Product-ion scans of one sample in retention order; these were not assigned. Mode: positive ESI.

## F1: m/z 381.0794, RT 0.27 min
203.0525 <1000>; 205.0683 <178>; 379.1210 <105>; 381.0772 <69>

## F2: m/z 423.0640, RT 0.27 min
185.0421 <208>; 203.0526 <542>; 204.0574 <27>; 365.1053 <1000>; 366.1095 <124>; 367.1108 <32>

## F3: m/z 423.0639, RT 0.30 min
185.0405 <221>; 186.0460 <22>; 203.0525 <729>; 204.0567 <51>; 205.0582 <24>; 365.1050 <1000>; 366.1090 <146>; 367.1082 <28>

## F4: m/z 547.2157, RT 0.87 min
144.0799 <25>; 146.0600 <123>; 159.0923 <32>; 188.0717 <1000>; 189.0738 <110>; 205.0976 <293>; 206.0973 <32>

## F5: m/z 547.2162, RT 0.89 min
144.0825 <24>; 146.0599 <95>; 159.0922 <29>; 188.0709 <1000>; 189.0733 <107>; 205.0976 <276>; 206.1013 <34>; 545.2797 <21>

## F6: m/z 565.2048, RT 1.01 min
132.0773 <29>; 146.0630 <84>; 159.0894 <41>; 188.0711 <1000>; 189.0733 <157>; 205.0966 <292>; 206.1024 <56>; 383.0895 <67>; 384.1037 <28>

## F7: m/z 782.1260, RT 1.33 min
144.0807 <1000>; 145.0828 <96>; 161.1082 <280>; 162.1096 <38>; 622.0287 <273>; 623.0303 <41>

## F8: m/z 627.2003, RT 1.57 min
166.0850 <166>; 222.0450 <82>; 240.0532 <210>; 295.1236 <80>; 333.0765 <150>; 334.0639 <82>; 351.0877 <1000>; 352.0847 <159>; 369.0941 <198>; 498.1594 <98>; 623.0255 <78>; 624.0332 <935>; 625.0341 <175>; 627.1946 <142>

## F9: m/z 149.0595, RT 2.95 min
123.0552 <1000>; 127.0386 <564>; 128.1069 <205>; 132.1019 <327>; 143.9965 <170>; 145.0497 <727>; 149.0607 <418>

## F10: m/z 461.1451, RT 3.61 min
107.0502 <1000>; 133.0855 <85>; 151.0385 <122>; 229.0527 <153>; 265.0857 <113>; 277.0851 <171>; 285.0768 <89>; 293.0834 <190>; 295.0954 <127>; 305.0829 <272>; 323.0929 <265>; 341.1062 <125>; 347.0936 <107>; 365.1051 <104>

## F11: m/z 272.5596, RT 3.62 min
91.0536 <28>; 107.0509 <38>; 119.0495 <139>; 123.0439 <47>; 147.0443 <403>; 148.0484 <36>; 153.0190 <1000>; 154.0219 <94>; 255.0681 <23>

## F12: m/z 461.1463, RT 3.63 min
107.0500 <1000>; 151.0409 <159>; 229.0526 <105>; 277.0879 <123>; 279.1005 <110>; 293.0803 <224>; 295.0989 <182>; 305.0806 <304>; 306.0862 <105>; 319.1001 <111>; 323.0913 <273>; 341.1021 <136>; 347.0903 <148>; 365.1021 <107>

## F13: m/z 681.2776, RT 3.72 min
140.0710 <62>; 204.0662 <152>; 206.0806 <39>; 259.1085 <92>; 301.1199 <675>; 302.1235 <140>; 313.1208 <80>; 319.1301 <1000>; 320.1326 <173>; 321.1329 <25>; 335.1243 <32>; 337.1394 <147>; 338.1400 <38>; 345.1433 <67>

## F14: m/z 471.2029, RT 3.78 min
109.0280 <57>; 175.0874 <77>; 191.0821 <1000>; 192.0856 <128>; 289.1197 <166>; 290.1254 <46>; 307.1299 <620>; 308.1325 <80>; 325.1422 <494>; 326.1425 <66>; 397.1399 <50>; 415.1479 <51>; 433.1652 <111>; 451.1730 <50>

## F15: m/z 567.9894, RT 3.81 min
255.0652 <30>; 271.0605 <1000>; 272.0640 <187>; 433.1137 <26>

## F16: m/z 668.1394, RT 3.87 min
255.0656 <72>; 271.0609 <1000>; 272.0634 <266>; 345.0260 <65>; 363.0387 <177>; 364.0431 <48>; 369.1451 <71>; 508.2079 <103>; 510.2246 <54>; 579.0587 <125>; 597.0684 <191>; 598.0755 <61>; 622.0299 <992>; 623.0330 <170>

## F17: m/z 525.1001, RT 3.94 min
219.0179 <58>; 237.0292 <122>; 255.0654 <1000>; 256.0681 <244>; 277.0460 <853>; 278.0508 <118>; 329.0302 <121>; 371.0453 <76>; 383.0431 <52>; 439.1006 <53>; 455.0662 <95>; 481.1099 <623>; 482.1178 <98>; 525.0984 <194>

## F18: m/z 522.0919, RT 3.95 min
145.0269 <57>; 177.0529 <101>; 219.0184 <57>; 237.0266 <63>; 255.0634 <1000>; 256.0700 <129>; 271.0565 <59>; 277.0444 <681>; 278.0522 <90>; 371.0465 <80>; 439.1012 <106>; 455.0669 <179>; 481.1083 <397>; 482.1165 <72>

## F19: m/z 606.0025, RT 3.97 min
120.0824 <92>; 129.1019 <203>; 145.0295 <229>; 175.0379 <69>; 175.1204 <68>; 177.0550 <1000>; 178.0584 <72>; 181.0493 <196>; 207.0667 <167>; 214.1527 <102>; 436.7320 <113>; 437.2354 <75>; 485.2584 <245>; 485.7599 <128>

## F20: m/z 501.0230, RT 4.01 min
70.0666 <107>; 115.0871 <82>; 120.0798 <267>; 129.1019 <330>; 137.0594 <211>; 175.0727 <96>; 184.0712 <107>; 198.1233 <77>; 226.1191 <122>; 255.0659 <1000>; 256.0675 <125>; 311.1263 <77>; 472.2498 <111>; 472.7500 <113>

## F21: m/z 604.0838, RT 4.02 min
129.1020 <1000>; 173.0221 <326>; 177.0541 <509>; 214.1539 <344>; 219.1033 <858>; 233.1662 <212>; 271.0624 <205>; 286.1903 <201>; 373.2302 <184>; 425.0636 <325>; 436.7334 <392>; 485.2605 <824>; 485.7611 <346>; 518.3074 <368>

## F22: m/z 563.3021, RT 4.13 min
70.0669 <344>; 120.0808 <840>; 177.0554 <269>; 207.1128 <539>; 217.1336 <902>; 235.1084 <799>; 245.1292 <365>; 271.0605 <328>; 332.1621 <253>; 348.1900 <251>; 450.7373 <358>; 451.2366 <254>; 499.2632 <1000>; 499.7627 <424>

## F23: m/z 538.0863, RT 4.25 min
129.1059 <48>; 145.0518 <48>; 271.0598 <522>; 272.0657 <69>; 293.0428 <1000>; 294.0440 <54>; 345.0279 <109>; 363.0410 <129>; 364.0428 <45>; 387.0418 <31>; 455.0970 <83>; 456.0997 <40>; 497.0956 <54>; 523.0865 <39>

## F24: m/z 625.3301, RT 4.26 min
120.0812 <46>; 177.0551 <79>; 235.1070 <30>; 393.9715 <29>; 455.9890 <26>; 475.9942 <28>; 477.9911 <43>; 534.7781 <77>; 535.2808 <42>; 540.0052 <118>; 558.0168 <39>; 584.3173 <32>; 622.0289 <1000>; 623.0326 <260>

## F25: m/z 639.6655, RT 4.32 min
120.0813 <240>; 184.0729 <355>; 207.0656 <310>; 212.0673 <251>; 217.1343 <427>; 229.0934 <375>; 235.1077 <333>; 450.7372 <251>; 490.7497 <200>; 499.2624 <1000>; 499.7636 <516>; 548.7957 <325>; 563.3030 <217>; 605.3372 <231>

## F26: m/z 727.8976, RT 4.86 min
110.0716 <406>; 183.1499 <1000>; 211.1453 <436>; 267.1082 <241>; 326.1709 <931>; 327.1743 <235>; 411.2623 <157>; 439.2529 <191>; 469.2395 <405>; 582.3252 <178>; 626.8315 <169>; 627.3311 <159>; 662.3514 <174>; 727.8973 <981>

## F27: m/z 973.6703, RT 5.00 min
141.0195 <153>; 145.0508 <116>; 163.0603 <295>; 274.1409 <361>; 421.3456 <340>; 422.3507 <117>; 439.3575 <948>; 440.3601 <241>; 457.3675 <1000>; 458.3713 <270>; 471.3491 <100>; 615.3900 <174>; 957.6736 <106>; 973.6727 <517>

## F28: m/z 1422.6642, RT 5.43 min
109.0287 <274>; 127.0389 <65>; 169.0499 <979>; 170.0533 <86>; 211.0604 <108>; 271.0815 <230>; 331.1030 <1000>; 332.1062 <148>; 421.3473 <187>; 439.3578 <369>; 440.3610 <109>; 457.3685 <344>; 458.3720 <102>; 615.3885 <66>

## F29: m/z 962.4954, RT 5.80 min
85.0296 <336>; 129.0545 <1000>; 147.0648 <740>; 423.3617 <742>; 441.3706 <528>; 491.2392 <445>; 500.2479 <706>; 500.7472 <298>; 507.1323 <636>; 733.3154 <362>; 853.4255 <295>; 889.4668 <332>; 890.4760 <275>; 962.5012 <275>

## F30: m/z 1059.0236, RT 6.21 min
127.0409 <155>; 145.0503 <382>; 147.0653 <167>; 189.1632 <125>; 201.1626 <122>; 217.1936 <151>; 405.3533 <135>; 407.3661 <742>; 408.3726 <425>; 423.3616 <1000>; 424.3641 <321>; 425.3759 <125>; 477.1240 <264>; 567.4117 <143>

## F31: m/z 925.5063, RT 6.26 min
127.0391 <117>; 141.0184 <156>; 145.0498 <295>; 159.0289 <54>; 163.0611 <68>; 203.1799 <70>; 217.1949 <96>; 365.3207 <55>; 405.3525 <216>; 406.3553 <64>; 423.3628 <1000>; 424.3664 <311>; 567.4045 <72>; 599.3940 <74>

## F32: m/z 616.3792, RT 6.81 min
193.0592 <298>; 233.0934 <130>; 251.1026 <1000>; 252.1079 <126>; 309.1449 <276>; 367.1853 <248>; 425.2296 <170>; 455.9857 <108>; 477.9926 <170>; 540.0057 <414>; 558.0209 <267>

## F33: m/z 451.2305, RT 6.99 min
282.2798 <29>; 313.2751 <108>; 451.2311 <1000>

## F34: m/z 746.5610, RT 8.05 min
89.0595 <49>; 133.0865 <134>; 177.1129 <44>; 184.0736 <1000>; 185.0763 <59>; 547.3323 <44>; 744.5849 <75>; 746.5593 <45>

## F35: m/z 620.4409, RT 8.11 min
289.9476 <41>; 291.9384 <55>; 331.9536 <74>; 351.9593 <73>; 393.9678 <157>; 413.9825 <95>; 415.9683 <116>; 455.9868 <154>; 475.9949 <151>; 477.9904 <316>; 540.0054 <1000>; 541.0116 <85>; 558.0149 <314>; 620.4431 <751>

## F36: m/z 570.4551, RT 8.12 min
89.0605 <365>; 131.0730 <41>; 133.0856 <1000>; 134.0886 <61>; 177.1134 <320>; 221.1427 <49>; 265.1565 <30>; 283.1767 <62>; 327.2043 <41>; 371.2246 <507>; 372.2283 <105>; 570.4571 <46>

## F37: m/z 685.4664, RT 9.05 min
277.2169 <38>; 317.2083 <57>; 335.2169 <95>; 353.2962 <31>; 391.2534 <75>; 392.2538 <35>; 683.4514 <78>; 685.4641 <1000>

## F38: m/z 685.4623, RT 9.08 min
317.2081 <73>; 318.2120 <22>; 319.2141 <18>; 335.2195 <52>; 373.2356 <42>; 391.2513 <41>; 571.3663 <22>; 683.4210 <20>; 685.4642 <1000>

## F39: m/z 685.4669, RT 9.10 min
317.2087 <70>; 318.2057 <29>; 335.2179 <33>; 347.1737 <23>; 365.1079 <25>; 373.2364 <58>; 374.2394 <43>; 391.2377 <57>; 392.2483 <21>; 683.4211 <35>; 685.4664 <1000>

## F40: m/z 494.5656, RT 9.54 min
494.4970 <51>; 494.5653 <1000>

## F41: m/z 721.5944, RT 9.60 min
184.0732 <1000>; 185.0780 <53>; 576.5067 <36>; 577.5101 <139>; 578.5178 <25>; 721.5896 <35>

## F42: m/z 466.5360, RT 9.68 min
464.5130 <102>; 466.5337 <1000>

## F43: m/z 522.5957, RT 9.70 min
184.0715 <48>; 520.5862 <65>; 522.5984 <1000>

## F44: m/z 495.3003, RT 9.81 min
336.8103 <88>; 495.3001 <1000>

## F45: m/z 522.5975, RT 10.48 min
184.0733 <39>; 190.9016 <67>; 520.5797 <49>; 522.5966 <1000>

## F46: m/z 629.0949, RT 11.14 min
365.1088 <99>; 380.2477 <56>; 389.2432 <52>; 438.2898 <77>; 505.3358 <92>; 629.0929 <1000>

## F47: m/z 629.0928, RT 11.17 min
186.1258 <48>; 203.0560 <26>; 365.1111 <28>; 380.2450 <49>; 389.2484 <41>; 409.2646 <47>; 447.2882 <39>; 505.3344 <43>; 563.3755 <40>; 629.0915 <1000>

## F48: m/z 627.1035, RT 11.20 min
365.1028 <251>; 389.2410 <337>; 409.7786 <215>; 447.2944 <329>; 496.3273 <246>; 621.4166 <464>; 624.0294 <1000>; 625.3964 <412>

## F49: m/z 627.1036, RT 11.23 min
313.2054 <562>; 365.1037 <399>; 380.2442 <425>; 389.2487 <369>; 409.2717 <416>; 447.2934 <549>; 448.2947 <343>; 621.4080 <386>; 624.0279 <1000>; 625.0309 <326>

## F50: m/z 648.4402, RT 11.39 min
203.0517 <33>; 337.1078 <29>; 380.2515 <29>; 409.2694 <33>; 438.8002 <30>; 496.3289 <35>; 563.3688 <27>; 583.3949 <38>; 648.4390 <1000>

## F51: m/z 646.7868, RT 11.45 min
117.0914 <689>; 313.1995 <804>; 365.1036 <1000>; 380.2485 <723>; 389.2517 <574>; 409.2624 <588>; 438.2895 <567>; 447.2820 <723>; 467.2996 <561>; 467.8042 <547>; 533.3295 <608>; 563.3813 <595>; 621.4147 <892>

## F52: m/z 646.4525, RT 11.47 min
351.2309 <652>; 365.1074 <1000>; 409.2693 <859>; 447.2909 <896>; 467.3042 <593>; 621.4064 <792>; 632.4214 <645>

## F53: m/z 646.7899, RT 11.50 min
175.1325 <1000>; 365.1174 <715>; 380.2446 <698>; 409.2686 <845>; 496.3331 <664>; 563.3711 <750>; 621.4193 <854>; 632.4227 <707>

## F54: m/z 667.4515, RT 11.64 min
226.9509 <45>; 365.1012 <49>; 621.4293 <38>; 651.7752 <50>; 667.4476 <1000>

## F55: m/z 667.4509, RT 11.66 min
117.0895 <30>; 380.2466 <44>; 409.2686 <32>; 452.2858 <26>; 475.2900 <47>; 481.3059 <29>; 496.3309 <23>; 510.8246 <29>; 533.3375 <30>; 621.4150 <31>; 651.7726 <27>; 667.4501 <1000>

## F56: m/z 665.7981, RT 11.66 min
380.2441 <768>; 389.2554 <529>; 409.2704 <852>; 447.2915 <490>; 481.8079 <490>; 505.3337 <490>; 568.8708 <555>; 651.4267 <1000>; 651.7614 <568>; 663.4357 <529>

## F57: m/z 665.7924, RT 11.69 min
90.9765 <437>; 135.0015 <602>; 351.2284 <492>; 365.1045 <602>; 409.2672 <563>; 417.2438 <492>; 447.3003 <630>; 452.2835 <563>; 467.3114 <1000>; 475.2716 <442>; 481.3128 <503>; 621.4117 <530>; 649.4025 <497>; 651.7686 <807>

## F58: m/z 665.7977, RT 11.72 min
136.0604 <500>; 331.2141 <535>; 351.7081 <512>; 365.1060 <518>; 389.2513 <535>; 417.2494 <559>; 438.2786 <741>; 447.2921 <1000>; 496.3295 <547>; 591.3797 <477>; 621.4244 <453>; 651.4266 <577>; 663.4691 <529>

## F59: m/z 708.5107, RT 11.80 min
439.2031 <83>; 495.2667 <562>; 496.2667 <138>; 551.3280 <691>; 552.3318 <274>; 553.3217 <58>; 607.3923 <1000>; 608.3950 <412>; 609.3980 <124>; 663.4526 <821>; 664.4576 <497>; 665.4556 <81>; 705.7935 <40>; 708.5026 <40>

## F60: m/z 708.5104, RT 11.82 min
365.1034 <44>; 439.2037 <203>; 440.2031 <51>; 495.2646 <1000>; 496.2686 <300>; 551.3274 <915>; 552.3309 <255>; 553.3342 <46>; 607.3896 <956>; 608.3922 <478>; 609.4030 <62>; 663.4527 <799>; 664.4548 <346>; 665.4582 <93>

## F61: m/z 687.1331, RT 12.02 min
331.2096 <27>; 351.2214 <25>; 365.1070 <28>; 380.2444 <30>; 438.2757 <23>; 447.2892 <25>; 467.3094 <26>; 496.8254 <23>; 525.3555 <28>; 563.3847 <28>; 621.4241 <29>; 679.4516 <33>; 685.4384 <249>; 687.1331 <1000>

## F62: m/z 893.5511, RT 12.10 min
539.2411 <1000>; 540.2438 <353>; 541.2477 <61>; 583.2357 <32>; 614.2509 <33>; 615.2565 <289>; 616.2597 <118>; 617.2661 <22>; 893.5521 <373>

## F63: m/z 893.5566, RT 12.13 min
538.2350 <24>; 539.2421 <1000>; 540.2444 <333>; 541.2471 <66>; 583.2305 <34>; 614.2525 <31>; 615.2563 <263>; 616.2602 <105>; 617.2627 <25>; 893.5527 <366>

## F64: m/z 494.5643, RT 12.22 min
90.9762 <42>; 492.5547 <125>; 494.5644 <1000>

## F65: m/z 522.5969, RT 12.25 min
520.5753 <27>; 522.5954 <1000>

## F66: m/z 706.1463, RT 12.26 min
365.1053 <99>; 371.2402 <61>; 438.2888 <60>; 496.3197 <62>; 706.1458 <1000>

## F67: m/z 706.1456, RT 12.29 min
389.2461 <71>; 409.2627 <64>; 438.2856 <58>; 607.3925 <55>; 690.1310 <55>; 706.1445 <1000>

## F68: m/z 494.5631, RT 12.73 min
90.9771 <39>; 492.5512 <108>; 494.5641 <1000>

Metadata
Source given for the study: food metagenome
Acquired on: maXis
Study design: Untargeted metabolomics of a plate of diverse complex foods from the Global FoodOmics project, extracted with ethanol. The runs cover many different foods with no controlled comparison, plus solvent blanks and a standard mix.
Preparation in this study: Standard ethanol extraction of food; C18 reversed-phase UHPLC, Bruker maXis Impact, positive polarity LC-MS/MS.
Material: Tofu
Extract: ethanol
Method: C18 RP-UHPLC, maXis Impact, positive LC-MS/MS
Data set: GFOP - Food - Plate13 complex
